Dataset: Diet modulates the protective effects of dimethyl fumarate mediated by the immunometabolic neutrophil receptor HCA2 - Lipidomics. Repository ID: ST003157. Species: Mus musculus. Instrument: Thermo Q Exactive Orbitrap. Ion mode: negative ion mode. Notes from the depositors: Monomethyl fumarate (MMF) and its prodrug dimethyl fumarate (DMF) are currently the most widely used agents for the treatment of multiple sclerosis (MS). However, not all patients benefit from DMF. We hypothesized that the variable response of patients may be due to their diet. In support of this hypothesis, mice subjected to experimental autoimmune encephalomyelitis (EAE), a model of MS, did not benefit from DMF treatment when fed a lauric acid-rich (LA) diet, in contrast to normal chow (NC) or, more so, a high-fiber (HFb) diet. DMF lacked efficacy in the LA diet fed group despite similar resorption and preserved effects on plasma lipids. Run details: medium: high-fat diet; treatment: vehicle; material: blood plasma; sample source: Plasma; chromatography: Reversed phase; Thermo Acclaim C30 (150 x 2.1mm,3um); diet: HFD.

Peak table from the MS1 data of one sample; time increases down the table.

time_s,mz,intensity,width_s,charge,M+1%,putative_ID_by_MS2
557,768.556,2.6e7,17,1,45,C43H80NO8P [M-H]-
557,1612.151,1.2e7,14,1,96,
557,879.596,3.8e6,20,-,-,
557,1654.125,2.9e6,17,1,95,
557,842.590,2.3e6,23,1,53,
557,2395.714,1.5e6,17,1,136,
557,2437.687,1.1e6,29,1,125,
557,872.602,9.5e5,23,1,44,
560,896.564,6.2e6,17,1,48,
560,1680.140,2.1e6,13,1,107,
560,835.534,1.5e6,16,1,57,PI 34:1; C43H81O13P [M-H]-
560,1522.085,1.1e6,16,1,90,
560,1722.112,9.3e5,13,1,90,
560,1748.126,7.5e5,12,1,96,
564,764.524,1.7e7,12,1,48,
564,864.576,1.4e6,16,-,-,C48H83NO10P-
564,964.551,1.4e6,16,-,-,
564,1548.100,1.1e6,12,1,92,
564,832.511,1.1e6,12,1,44,
564,761.583,9.8e5,16,1,47,
564,938.537,8.7e5,16,1,48,
567,780.520,4.1e6,16,1,46,
567,1623.150,7.9e5,10,1,95,
570,714.509,9.8e6,18,1,47,PE 34:2; C39H74NO8P [M-H]-
570,1550.208,3.9e6,10,1,87,
570,865.592,3.5e6,10,1,76,
570,841.580,3.0e6,13,-,-,
570,1581.181,2.4e6,18,1,80,
570,1555.165,2.0e6,13,1,87,
570,1673.167,1.7e6,14,1,84,
570,806.534,1.1e6,35,1,49,
570,1649.166,9.7e5,13,1,77,
573,852.577,1.3e8,18,1,54,PC 38:5; C46H82NO8P [M+HCOO]-
573,797.605,1.2e8,18,1,46,
573,737.584,1.7e7,18,1,42,
573,792.556,1.1e7,18,1,46,C45H80NO8P [M-H]-
573,796.600,7.5e6,14,-,-,
573,1605.180,5.7e6,14,1,99,
573,1660.154,3.3e6,14,1,107,
573,920.564,3.2e6,24,1,56,C48H84NNaO12P-
573,1637.154,2.5e6,18,-,-,
573,836.582,1.6e6,30,1,53,
573,2445.722,1.4e6,18,1,146,
573,811.620,1.2e6,14,1,46,
573,736.577,9.7e5,14,-,-,
577,885.551,3.5e8,15,1,52,
577,1693.127,9.3e6,15,1,100,
577,1772.105,9.1e6,11,1,102,
577,1638.155,7.8e6,15,1,84,
577,953.538,6.9e6,18,1,53,
577,1669.127,3.3e6,18,1,122,
577,790.563,1.7e6,18,1,54,
577,2579.665,1.3e6,11,1,131,
577,2501.697,1.2e6,15,1,94,
577,1761.114,1.2e6,18,1,114,
577,1706.145,1.1e6,21,1,91,
577,1643.109,1.1e6,15,1,91,
577,862.597,1.0e6,18,1,61,
577,2526.709,9.7e5,15,1,75,
577,2524.700,7.9e5,15,-,-,
581,740.525,1.1e7,15,1,46,PE 36:3; C41H76NO8P [M-H]-
581,746.514,7.2e6,18,1,45,
581,1719.144,1.6e6,18,1,103,
581,1794.088,1.5e6,15,1,122,
584,878.593,2.7e7,17,1,56,PC 40:6; C48H84NO8P [M+HCOO]-
584,810.567,1.1e7,17,1,49,
584,750.545,1.4e6,14,1,47,
584,756.519,1.0e6,17,1,43,
584,1021.525,1.0e6,18,1,53,
584,819.576,9.4e5,17,-,-,
588,946.580,1.5e6,20,1,56,C50H86NNaO12P-
588,772.530,1.4e6,16,1,50,
591,861.551,4.8e7,17,1,50,
591,840.578,1.6e7,17,1,51,PC 37:4; C45H82NO8P [M+HCOO]-
591,851.630,1.3e7,17,1,51,
591,791.608,1.7e6,17,1,50,
591,780.556,1.6e6,17,1,42,
591,908.565,1.2e6,17,1,56,C47H84NNaO12P-
591,1725.113,7.8e5,17,1,75,
594,929.539,3.5e6,13,1,53,C46H83NaO15P-
594,919.618,1.5e6,17,1,55,
594,997.526,1.1e6,13,1,57,
597,709.554,6.9e6,16,1,39,
597,777.541,8.8e5,13,-,-,
601,764.525,5.6e6,13,1,48,PE 38:5; C43H76NO8P [M-H]-
601,904.609,1.4e6,17,1,56,C50H86NO8P [M+HCOO]-
601,832.513,7.9e5,13,-,-,
604,786.568,4.7e6,16,1,49,
604,726.547,7.8e5,16,1,49,C41H78NO7P [M-H]-
607,812.583,2.1e7,17,1,52,
607,752.561,2.7e6,17,1,48,
607,790.541,2.2e6,17,1,48,C45H78NO8P [M-H]-
607,880.570,1.3e6,13,1,56,
611,816.578,2.8e7,17,1,49,PC 35:2; C43H82NO8P [M+HCOO]-
611,854.593,2.6e7,17,1,54,PC 38:4; C46H84NO8P [M+HCOO]-
611,838.598,2.0e7,17,1,52,
611,722.515,1.8e7,14,1,44,C41H73NO7P-
611,756.556,3.5e6,17,1,46,C42H80NO8P [M-H]-
611,842.592,3.0e6,20,1,49,PC 37:3; C45H84NO8P [M+HCOO]-
611,884.565,2.4e6,17,-,-,C45H84NNaO12P-
611,778.578,1.8e6,10,1,50,
611,790.502,1.7e6,17,1,48,C42H74NNaO9P-
611,906.585,1.6e6,17,1,55,
611,952.552,9.5e5,17,1,48,
611,806.537,8.5e5,14,1,53,
614,473.400,2.6e7,14,1,35,
614,519.406,2.3e6,14,1,33,
614,922.581,2.3e6,17,1,63,
614,947.809,2.1e6,14,-,-,C62H107O6-
614,794.572,2.1e6,17,1,46,C45H82NO8P [M-H]-
614,990.569,1.1e6,17,1,55,
614,1092.731,1.1e6,14,1,74,
617,748.530,3.6e6,27,1,48,C43H76NO7P [M-H]-
621,878.593,5.5e7,19,1,54,PC 40:6; C48H84NO8P [M+HCOO]-
621,946.581,4.8e6,19,1,56,
621,819.576,1.9e6,15,1,35,
621,1014.568,1.8e6,15,-,-,
625,775.599,9.8e6,15,1,45,SM 36:1;O2; C41H83N2O6P [M+HCOO]-
625,788.583,6.3e6,18,1,51,
625,887.566,4.0e6,15,1,50,PI 38:3; C47H85O13P [M-H]-
625,715.577,2.6e6,15,1,41,
625,846.549,2.3e6,15,1,48,
625,582.511,2.1e6,15,-,-,C35H68NO5-
625,911.567,2.1e6,15,1,56,PI 40:5; C49H85O13P [M-H]-
625,1612.151,1.6e6,12,1,97,
625,914.537,9.6e5,15,-,-,
625,773.536,9.6e5,15,1,66,PG 36:2; C42H79O10P [M-H]-
625,877.646,9.4e5,15,-,-,
625,728.561,8.7e5,18,1,45,
625,1680.140,8.7e5,15,1,98,
625,536.505,8.6e5,15,-,-,
628,778.562,4.4e7,15,1,47,
628,824.545,9.0e6,18,1,50,
628,718.541,7.7e6,15,1,39,
628,815.601,1.6e6,18,-,-,
628,1452.858,1.3e6,15,1,81,
628,864.613,1.1e6,18,1,60,
628,836.582,1.0e6,15,1,56,
628,1512.121,9.2e5,12,1,73,
632,698.514,3.2e6,18,1,41,
632,1538.137,3.1e6,14,1,94,
632,1426.842,1.3e6,14,1,100,
632,1638.168,1.3e6,14,1,114,
632,1606.123,1.1e6,14,1,86,
636,804.578,2.7e8,17,1,48,
636,744.556,3.8e7,17,1,45,
636,1564.153,2.4e7,17,1,94,
636,872.564,9.6e6,17,1,51,
636,1632.139,5.6e6,17,1,101,
636,2323.720,4.0e6,14,1,139,
636,818.594,2.8e6,13,1,45,
636,2391.707,1.9e6,14,1,142,
636,1700.128,1.7e6,14,1,107,
636,940.552,1.7e6,21,1,59,
636,866.592,1.7e6,17,1,49,
636,724.530,1.5e6,17,1,39,
636,848.603,1.0e6,17,-,-,
636,2459.692,7.5e5,14,1,168,
638,804.641,9.9e5,17,-,-,
638,766.541,9.0e5,17,1,51,
642,1590.167,5.3e6,14,1,101,
642,898.580,2.3e6,14,-,-,
642,1658.157,1.6e6,14,1,107,
642,899.567,1.6e6,25,-,-,PI 39:4; C48H85O13P [M-H]-
642,2350.740,1.2e6,13,-,-,
642,2376.748,7.6e5,10,1,51,
646,830.593,5.5e7,18,1,50,PC 36:2; C44H84NO8P [M+HCOO]-
646,1614.167,1.2e7,14,1,99,
646,1478.873,3.6e6,14,1,80,
646,1682.156,1.7e6,14,1,98,
646,827.628,1.7e6,14,1,45,SM 40:3;O2; C45H87N2O6P [M+HCOO]-
646,2427.764,8.6e5,14,-,-,
646,2399.747,7.6e5,20,1,139,
649,854.593,5.4e8,17,1,52,C47H85NO10P-
649,880.607,8.1e6,21,1,58,C48H86NO8P [M+HCOO]-
649,868.607,5.5e6,17,1,53,PC 38:4; C46H84NO8P [M+CH3COO]-
649,800.546,4.7e6,17,1,48,
649,2450.768,2.4e6,17,1,78,
649,2423.751,2.3e6,14,1,136,
649,1690.199,1.7e6,14,1,97,
649,790.541,1.4e6,14,1,48,PE 40:6; C45H78NO8P [M-H]-
649,839.603,9.6e5,17,-,-,
649,801.610,8.1e5,17,1,53,C43H85N2O6P [M+HCOO]-
649,871.577,7.9e5,19,-,-,
652,1664.185,5.7e7,17,1,104,
652,794.572,4.8e7,17,1,50,
652,2473.765,8.3e6,13,1,165,
652,1732.171,5.7e6,19,1,111,
652,854.508,3.2e6,19,1,54,
652,854.662,2.0e6,13,1,49,
652,2541.751,2.0e6,16,1,143,
652,844.565,1.6e6,19,1,61,
652,898.619,1.5e6,19,1,68,
652,854.483,1.0e6,16,1,49,
656,922.580,1.3e7,19,1,53,C48H86NNaO12P-
656,832.552,2.0e6,12,1,50,
656,1800.158,1.6e6,12,1,115,
656,864.612,1.3e6,19,1,51,
656,2610.740,9.8e5,12,1,87,
659,748.530,2.9e6,12,1,54,C43H76NO7P [M-H]-
659,990.567,2.0e6,12,1,48,
659,1452.857,1.3e6,16,1,88,
659,913.583,9.5e5,12,-,-,
662,853.645,3.0e6,12,-,-,
662,1708.171,3.0e6,12,1,111,
662,887.565,1.5e6,22,1,47,PI 38:3; C47H85O13P [M-H]-
662,2493.751,9.9e5,12,1,135,
665,1640.184,1.2e7,12,1,102,
665,2425.767,2.8e6,12,1,150,
665,716.524,1.5e6,15,1,44,
665,1590.170,9.1e5,17,1,101,
665,774.545,7.4e5,14,1,46,
668,830.594,7.3e8,17,1,49,PC 36:2; C44H84NO8P [M+HCOO]-
668,1616.184,9.6e7,14,1,102,
668,770.571,8.2e7,17,1,49,
668,2401.767,1.8e7,14,1,146,
668,844.607,6.8e6,17,1,53,PC 36:2; C44H84NO8P [M+CH3COO]-
668,820.563,2.1e6,20,1,56,
668,771.518,1.3e6,14,1,42,
668,1630.199,1.2e6,11,1,84,
668,266.981,9.7e5,14,-,-,
668,267.092,7.6e5,14,-,-,
671,830.659,3.0e6,17,1,42,
671,874.617,2.1e6,17,1,52,
673,2469.751,2.5e6,20,1,161,
673,742.539,2.3e6,14,1,36,
676,898.580,1.3e7,30,1,50,C46H86NNaO12P-
676,1684.172,6.8e6,26,1,103,
679,766.541,3.3e7,15,1,48,
679,1552.132,4.3e6,12,1,91,
679,2337.714,9.7e5,12,1,154,
679,2537.735,8.8e5,17,1,141,
682,1752.159,2.0e6,19,1,104,
682,834.528,1.8e6,16,1,44,
682,1621.115,1.2e6,12,1,50,
682,834.566,9.5e5,16,1,57,
685,863.566,2.8e6,16,1,47,PI 36:1; C45H85O13P [M-H]-
685,1820.146,9.9e5,19,1,89,
685,1466.874,9.5e5,13,1,86,
688,808.552,4.8e6,16,1,50,
688,966.568,3.6e6,22,1,56,
688,1034.556,1.9e6,19,1,54,
692,471.385,1.5e6,13,1,34,
692,1102.543,1.0e6,16,1,53,
695,840.614,3.4e6,20,1,53,
695,879.662,1.0e6,16,-,-,
695,762.567,7.7e5,19,1,47,
698,742.541,2.9e7,16,1,46,
698,810.529,3.8e6,16,1,44,
698,866.630,2.4e6,16,1,53,
698,868.607,1.4e6,20,1,59,
698,878.516,1.2e6,12,1,49,
698,1440.859,1.1e6,16,1,91,
701,750.546,1.8e6,16,1,49,
701,906.624,1.2e6,20,1,59,PC 42:6; C50H88NO8P [M+HCOO]-
701,1578.147,1.2e6,13,1,105,
701,1666.203,1.1e6,16,1,97,
701,788.583,8.6e5,16,1,44,
704,880.609,7.3e7,16,1,54,
704,948.596,6.9e6,20,1,57,
704,820.588,5.2e6,16,1,50,
704,818.594,3.9e6,20,1,49,
704,1016.584,2.6e6,22,1,54,
704,1716.218,1.8e6,14,1,128,
704,1692.217,1.6e6,17,1,114,
704,1784.205,1.1e6,14,1,110,
704,1760.204,9.4e5,17,1,103,
704,864.614,8.7e5,20,1,49,
704,894.624,8.1e5,20,1,59,
708,856.609,3.1e7,20,1,51,PC 38:3; C46H86NO8P [M+HCOO]-
708,774.546,9.1e6,16,1,51,
708,924.597,2.9e6,28,1,55,C48H88NNaO12P-
708,796.588,2.4e6,20,1,54,C45H84NO8P [M-H]-
708,1084.572,1.1e6,25,1,59,
711,992.584,1.4e6,27,1,53,
711,784.552,1.1e6,17,1,46,
711,842.534,1.0e6,14,1,51,
711,1060.572,7.8e5,30,1,55,
715,838.599,1.9e6,18,1,51,
715,810.567,1.5e6,16,1,50,
718,764.584,3.6e6,20,1,47,
721,790.600,8.8e6,21,1,49,
721,730.578,1.2e6,21,1,48,
723,868.610,6.2e6,18,1,55,PC 39:4; C47H86NO8P [M+HCOO]-
723,936.598,9.9e5,15,1,52,
731,792.558,1.8e6,15,1,48,C45H80NO8P [M-H]-
733,700.532,8.8e5,16,1,44,C39H76NO7P [M-H]-
735,776.563,5.0e6,17,1,48,C45H79NO7P-
735,844.552,1.0e6,14,1,51,
745,750.547,2.2e7,13,1,47,C43H78NO7P [M-H]-
745,1480.892,1.9e7,15,1,85,
745,844.610,1.4e7,19,1,52,PC 37:2; C45H86NO8P [M+HCOO]-
745,882.626,1.1e7,18,1,55,
745,840.615,5.8e6,19,1,53,C46H86NO7P [M+HCOO]-
745,818.534,3.6e6,13,1,45,
745,1548.879,2.1e6,15,1,90,
745,912.598,1.7e6,21,1,54,C47H88NNaO12P-
745,886.522,1.2e6,15,1,46,
745,802.563,1.2e6,19,1,49,
745,784.588,1.1e6,19,1,47,
745,980.585,8.6e5,21,1,54,
749,950.614,1.4e6,18,1,56,
759,829.648,3.0e6,17,1,52,SM 40:2;O2; C45H89N2O6P [M+HCOO]-
761,1454.878,2.2e7,14,1,83,
761,1522.864,2.8e6,14,1,88,
761,1590.851,9.9e5,14,1,93,
765,806.594,1.3e7,16,1,48,
765,803.631,2.5e6,19,1,50,SM 38:1;O2; C43H87N2O6P [M+HCOO]-
765,746.573,1.6e6,16,1,45,
765,874.581,1.5e6,18,1,56,
765,942.569,8.2e5,18,1,53,
768,726.546,4.8e6,16,1,47,C41H78NO7P [M-H]-
768,816.615,2.4e6,19,1,47,C44H86NO7P [M+HCOO]-
768,794.533,8.0e5,16,1,49,
771,752.561,7.8e6,16,1,49,
771,820.549,1.0e6,16,1,48,
775,832.609,8.6e7,19,1,49,
775,772.587,8.7e6,19,1,46,C43H84NO8P [M-H]-
775,1620.215,3.1e6,16,1,105,
775,1688.203,1.9e6,16,1,106,
777,855.661,3.0e7,16,1,56,SM 42:3;O2; C47H91N2O6P [M+HCOO]-
777,900.596,7.9e6,25,1,53,
777,923.649,4.0e6,19,1,55,C49H93N2NaO10P-
777,795.639,3.9e6,16,1,48,
777,968.584,3.4e6,25,1,52,
777,1643.270,2.2e6,13,1,100,
777,1711.257,1.3e6,16,1,113,
777,1756.190,1.2e6,19,1,108,
777,1779.244,9.5e5,16,1,103,
777,971.663,8.4e5,13,1,65,
777,1824.176,7.5e5,19,1,96,
781,991.636,1.6e6,19,1,54,
781,1059.624,8.5e5,22,1,56,
784,1036.572,1.9e6,29,1,58,
784,1104.559,1.1e6,29,1,58,
784,572.433,9.3e5,13,1,37,
790,1480.892,1.1e6,16,1,86,
797,829.648,7.2e6,16,1,51,SM 40:2;O2; C45H89N2O6P [M+HCOO]-
797,776.563,3.5e6,16,1,51,C45H80NO7P [M-H]-
797,728.563,3.2e6,16,1,48,
797,882.626,2.5e6,19,1,57,PC 40:4; C48H88NO8P [M+HCOO]-
797,769.625,1.1e6,16,1,51,
797,800.630,8.3e5,16,1,58,
800,897.635,1.4e6,17,1,51,
800,965.623,7.8e5,17,1,55,
803,744.559,3.0e6,13,1,45,
810,852.662,2.5e6,13,1,54,C49H90NO10-
810,806.656,1.2e6,13,1,52,C48H89NO8 [M-H]-
820,858.628,5.4e6,19,1,53,C47H89NO10P-
820,926.616,9.6e5,19,1,55,
829,836.586,1.2e6,15,1,53,
831,843.665,3.2e6,18,1,51,
833,1468.896,7.4e6,15,1,83,
833,842.677,1.2e6,10,-,-,
833,1536.883,1.1e6,15,1,88,
842,778.580,2.1e6,13,1,49,C45H81NO7P-
846,816.661,9.0e5,12,-,-,
848,817.649,1.4e6,19,1,50,
853,802.580,1.8e6,12,1,53,C47H81NO7P-
854,846.628,8.4e5,19,1,50,
856,838.601,1.3e6,14,1,50,
864,665.367,8.3e5,14,1,42,
867,529.465,1.4e7,11,1,38,
867,780.595,2.9e6,14,1,49,
873,843.663,2.9e6,18,1,52,SM 41:2;O2; C46H91N2O6P [M+HCOO]-
873,846.671,1.3e6,13,1,47,
873,800.665,1.0e6,11,1,49,
873,728.563,8.9e5,15,1,44,
878,804.594,2.9e6,15,1,50,C47H84NO7P [M-H]-
885,846.565,1.5e6,14,1,59,
888,778.576,9.0e6,14,1,51,C45H82NO7P [M-H]-
888,1061.639,2.6e6,21,1,58,
888,868.644,2.6e6,18,1,48,
888,1129.626,1.5e6,21,1,65,
888,1197.613,9.9e5,23,1,65,
888,1874.312,8.5e5,15,1,131,
891,857.676,9.7e7,18,1,54,SM 42:2;O2; C47H93N2O6P [M+HCOO]-
891,925.664,1.4e7,18,1,54,
891,797.654,1.2e7,18,1,49,
891,993.651,5.0e6,21,1,54,
891,1670.352,3.2e6,12,1,108,
891,1738.338,2.0e6,12,1,100,
891,1806.325,1.3e6,12,1,120,
891,742.540,1.1e6,12,1,49,
891,871.693,9.3e5,15,1,68,
891,1170.290,8.1e5,9,2,121,
891,847.647,7.8e5,15,1,62,
894,1482.905,2.6e7,15,1,88,
894,1550.892,2.2e6,15,1,88,
894,730.576,1.4e6,15,1,43,C41H82NO7P [M-H]-
897,806.608,1.0e6,15,1,59,
900,860.640,1.2e6,29,1,59,
903,834.624,3.4e6,19,1,50,
906,831.662,4.0e7,14,1,52,
906,899.649,7.3e6,14,1,53,
906,771.639,5.9e6,14,1,51,
906,967.636,3.3e6,19,1,54,
906,754.577,2.1e6,12,1,45,C43H81NO7P-
906,1035.624,2.1e6,16,1,53,
906,1103.611,1.2e6,21,1,53,
